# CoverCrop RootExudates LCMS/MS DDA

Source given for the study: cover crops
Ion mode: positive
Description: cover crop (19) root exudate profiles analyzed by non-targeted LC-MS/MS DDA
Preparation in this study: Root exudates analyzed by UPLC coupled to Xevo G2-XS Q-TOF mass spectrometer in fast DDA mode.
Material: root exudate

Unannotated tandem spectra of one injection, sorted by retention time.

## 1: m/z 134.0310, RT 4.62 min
65.030, int 3
75.019, int 3
77.039, int 100
77.046, int 17
78.040, int 3
78.048, int 13
79.053, int 13
79.062, int 6
89.034, int 3
89.040, int 13
89.045, int 12
90.035, int 3
91.055, int 19
91.060, int 35
103.055, int 5
104.050, int 3
106.069, int 4
107.082, int 3
115.051, int 3
115.061, int 4
116.054, int 31
117.051, int 4
117.058, int 3
118.068, int 4
119.055, int 3
120.059, int 5
132.042, int 4
132.051, int 5

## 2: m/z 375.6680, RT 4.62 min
80.059, int 29
89.063, int 29
133.103, int 21
151.084, int 22
173.123, int 28
196.059, int 25
204.064, int 40
209.116, int 31
212.956, int 32
213.065, int 32
234.018, int 32
234.996, int 42
243.074, int 28
269.192, int 24
275.071, int 24
276.175, int 69
281.225, int 21
293.044, int 26
294.088, int 100
295.087, int 32
295.116, int 59
299.158, int 31
314.043, int 29
314.115, int 21
330.037, int 25
331.161, int 26
359.148, int 27
359.206, int 24

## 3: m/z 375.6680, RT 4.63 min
93.077, int 46
129.030, int 34
167.036, int 46
177.025, int 40
186.055, int 44
191.159, int 34
204.066, int 45
204.075, int 57
209.119, int 61
225.159, int 43
228.060, int 41
232.104, int 34
233.139, int 100
242.073, int 48
245.054, int 48
259.179, int 68
259.994, int 37
279.212, int 40
287.987, int 41
294.080, int 47
304.972, int 55
312.200, int 43
330.175, int 37
341.117, int 43
357.220, int 51
358.166, int 85
358.198, int 56
359.162, int 63

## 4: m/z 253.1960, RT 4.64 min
60.044, int 4
72.045, int 2
83.085, int 10
91.050, int 3
100.115, int 4
105.065, int 8
105.073, int 4
107.094, int 5
112.112, int 100
112.139, int 2
113.119, int 17
117.075, int 3
121.068, int 2
121.100, int 3
133.104, int 4
142.123, int 41
143.126, int 5
154.123, int 16
155.120, int 2
172.155, int 3
194.027, int 4
195.057, int 3
226.058, int 3
226.127, int 3
235.112, int 3
237.091, int 2
239.070, int 2
239.132, int 2

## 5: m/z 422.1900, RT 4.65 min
178.087, int 1
194.080, int 2
222.080, int 1
240.088, int 5
358.204, int 8
359.205, int 2
360.217, int 49
361.207, int 2
361.227, int 4
376.212, int 9
386.196, int 19
387.201, int 8
404.207, int 100
405.211, int 16

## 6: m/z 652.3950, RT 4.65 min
87.050, int 2
89.060, int 38
90.066, int 2
131.067, int 5
133.086, int 100
134.089, int 6
175.097, int 7
177.112, int 42
197.086, int 2
219.131, int 2
221.137, int 9
222.146, int 3
223.176, int 2
265.165, int 7
266.078, int 2
309.185, int 2
309.197, int 2
353.213, int 4
355.231, int 2
397.248, int 2
415.257, int 2
548.346, int 2
591.361, int 3
592.357, int 2
635.366, int 6
635.393, int 31
636.388, int 7
652.388, int 2

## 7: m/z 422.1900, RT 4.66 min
137.094, int 1
194.086, int 1
240.085, int 3
240.097, int 2
287.235, int 3
291.134, int 1
314.219, int 1
358.202, int 7
359.205, int 2
360.215, int 38
361.220, int 9
376.215, int 13
377.218, int 2
381.135, int 1
386.196, int 22
387.197, int 2
404.207, int 100
405.188, int 2
405.210, int 16
405.226, int 4

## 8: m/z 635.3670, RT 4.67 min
87.044, int 5
87.049, int 9
89.060, int 46
99.048, int 4
131.073, int 5
133.089, int 100
134.090, int 10
135.105, int 7
169.126, int 4
175.106, int 3
177.115, int 33
178.124, int 4
191.074, int 3
217.043, int 3
221.148, int 10
250.030, int 4
265.164, int 3
311.144, int 4
337.078, int 4
385.142, int 4
407.191, int 3
447.125, int 4
485.195, int 4
553.224, int 3
613.289, int 4
613.862, int 3
614.802, int 8
618.288, int 5

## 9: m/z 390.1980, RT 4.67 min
94.068, int 4
105.081, int 5
107.094, int 4
109.073, int 10
149.138, int 5
151.039, int 6
154.052, int 4
163.152, int 6
182.078, int 8
182.088, int 16
183.089, int 6
199.121, int 5
219.100, int 3
220.114, int 4
229.025, int 6
233.095, int 9
233.971, int 4
236.161, int 4
247.108, int 4
251.108, int 4
256.129, int 3
290.087, int 3
326.281, int 5
329.232, int 4
346.168, int 7
372.219, int 100
373.222, int 5
390.193, int 11

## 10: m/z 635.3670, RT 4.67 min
73.028, int 3
87.048, int 12
89.057, int 12
89.062, int 36
95.052, int 2
99.041, int 4
131.071, int 14
133.087, int 100
134.087, int 3
134.096, int 3
164.082, int 2
177.114, int 30
221.133, int 4
294.197, int 2
306.107, int 2
327.072, int 3
353.217, int 2
391.131, int 2
437.277, int 2
472.307, int 3
510.184, int 2
512.257, int 3
576.842, int 4
589.287, int 4
594.103, int 3
594.167, int 4
620.331, int 3
635.368, int 2

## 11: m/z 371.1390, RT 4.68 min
90.036, int 35
99.036, int 56
114.088, int 24
125.067, int 24
128.053, int 25
131.078, int 24
138.135, int 53
185.042, int 65
189.042, int 30
191.113, int 42
199.092, int 29
209.121, int 59
211.052, int 24
221.060, int 48
221.076, int 25
228.151, int 36
233.078, int 44
271.183, int 28
277.098, int 100
279.067, int 25
301.102, int 25
310.093, int 44
311.047, int 26
314.081, int 25
326.155, int 28
344.994, int 41
350.143, int 35
355.066, int 27

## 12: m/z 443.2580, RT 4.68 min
89.061, int 12
99.081, int 12
133.083, int 50
133.093, int 41
133.104, int 9
137.107, int 10
143.100, int 15
143.109, int 19
146.030, int 15
147.077, int 12
151.099, int 8
167.078, int 11
175.049, int 15
177.118, int 13
191.077, int 10
195.131, int 12
286.089, int 8
312.067, int 8
357.219, int 8
361.173, int 9
407.268, int 8
408.252, int 10
408.280, int 8
413.268, int 13
425.276, int 10
425.296, int 12
426.229, int 10
443.264, int 100
